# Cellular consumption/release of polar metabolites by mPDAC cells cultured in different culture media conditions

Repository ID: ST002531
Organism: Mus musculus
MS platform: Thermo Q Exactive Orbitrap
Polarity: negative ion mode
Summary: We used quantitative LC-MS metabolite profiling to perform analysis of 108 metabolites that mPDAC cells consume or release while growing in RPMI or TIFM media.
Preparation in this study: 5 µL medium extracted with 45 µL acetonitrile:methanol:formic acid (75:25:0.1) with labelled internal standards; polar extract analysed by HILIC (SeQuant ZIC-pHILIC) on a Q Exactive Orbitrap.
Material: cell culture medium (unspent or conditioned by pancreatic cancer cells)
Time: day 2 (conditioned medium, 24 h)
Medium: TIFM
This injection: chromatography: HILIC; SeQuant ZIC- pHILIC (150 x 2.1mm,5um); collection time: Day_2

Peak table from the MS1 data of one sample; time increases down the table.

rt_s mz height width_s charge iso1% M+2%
817 102.188 2.4e4 21 - - -
817 295.999 2.2e4 12 - - -
817 662.402 2.1e4 36 - - -
819 414.879 3.2e4 42 - - -
820 104.004 4.0e4 52 - - -
820 137.942 3.5e4 17 - - -
821 252.926 6.2e4 44 - - -
821 88.512 2.3e4 13 - - -
821 297.975 2.3e4 45 - - -
822 241.059 5.8e4 12 - - -
822 330.864 5.0e4 33 - - -
822 477.086 2.6e4 34 - - -
822 412.095 2.4e4 40 - - -
822 159.068 2.2e4 75 - - -
824 386.037 9.8e4 15 - - -
824 398.876 2.7e4 40 - - -
824 257.927 2.2e4 44 - - -
824 143.109 2.0e4 123 - - -
825 94.994 1.0e5 10 - - -
825 94.978 8.1e4 25 - - -
825 184.063 2.6e4 42 - - -
825 408.903 2.3e4 40 - - -
825 78.960 2.3e4 22 - - -
825 211.933 2.2e4 32 - - -
826 172.972 5.9e4 16 - - -
826 371.871 2.3e4 48 - - -
827 135.946 8.2e4 35 - - -
827 484.884 7.8e4 35 - - -
827 159.483 3.1e4 10 - - -
827 348.915 2.9e4 29 - - -
827 294.906 2.4e4 81 - - -
827 335.905 2.2e4 42 - - -
828 178.055 2.1e4 19 - - -
830 94.973 2.8e4 16 - - -
830 314.850 2.7e4 28 - - -
830 253.886 2.6e4 52 - - -
830 246.932 2.3e4 27 - - -
830 112.041 2.0e4 36 - - -
831 236.872 5.2e4 41 - - -
831 131.995 3.4e4 33 - - -
831 553.748 2.2e4 5 - - -
832 312.852 4.8e4 29 - - -
832 423.966 2.9e4 8 - - -
832 255.884 2.7e4 81 - - -
832 209.069 2.6e4 29 - - -
832 212.930 2.0e4 29 - - -
833 239.873 5.2e4 39 - - -
833 162.895 2.2e4 16 - - -
834 133.925 2.6e4 69 - - -
836 237.873 9.3e4 42 - - -
836 320.853 3.3e4 13 - - -
836 753.658 2.0e4 22 - - -
837 172.971 6.4e4 15 - - -
837 315.851 4.1e4 50 - - -
837 317.851 3.2e4 16 - - -
838 240.873 1.2e5 44 - - -
838 234.874 7.4e4 42 - - -
838 172.967 4.4e4 28 - - -
838 287.914 2.5e4 80 - - -
839 313.934 1.5e5 65 - - -
839 238.872 9.6e4 38 - - -
839 318.851 5.1e4 56 - - -
839 242.875 5.1e4 41 - - -
839 136.938 3.5e4 43 - - -
839 159.537 2.2e4 32 - - -
841 316.850 4.9e4 48 - - -
842 241.088 2.3e4 23 - - -
842 123.990 2.1e4 61 - - -
843 319.066 2.5e5 19 - - -
843 155.948 7.1e4 46 - - -
843 236.955 6.1e4 64 - - -
843 397.044 3.7e4 17 - - -
843 145.063 3.4e4 100 - - -
843 271.324 2.1e4 10 - - -
844 325.086 5.1e4 17 - - -
844 423.934 3.2e4 8 - - -
844 185.092 3.2e4 19 - - -
844 637.931 3.0e4 10 - - -
844 313.188 2.3e4 13 - - -
845 229.082 2.8e4 18 - - -
847 151.120 1.4e5 19 - - -
847 94.978 9.0e4 27 - - -
847 172.952 7.1e4 56 - - -
847 320.066 2.9e4 7 - - -
847 408.669 2.4e4 61 - - -
849 96.986 7.5e4 144 - - -
849 159.541 2.0e4 11 - - -
850 172.971 5.9e4 19 - - -
850 294.891 2.2e4 57 - - -
851 364.892 2.4e4 16 - - -
851 334.990 2.1e4 7 - - -
853 94.994 1.3e5 8 - - -
853 423.971 2.7e4 10 - - -
853 170.084 2.3e4 18 - - -
854 159.480 3.7e4 8 - - -
854 277.966 2.5e4 37 - - -
854 204.915 2.2e4 74 - - -
856 523.381 2.3e4 23 - - -
856 865.167 2.1e4 11 - - -
857 637.925 3.0e4 26 - - -
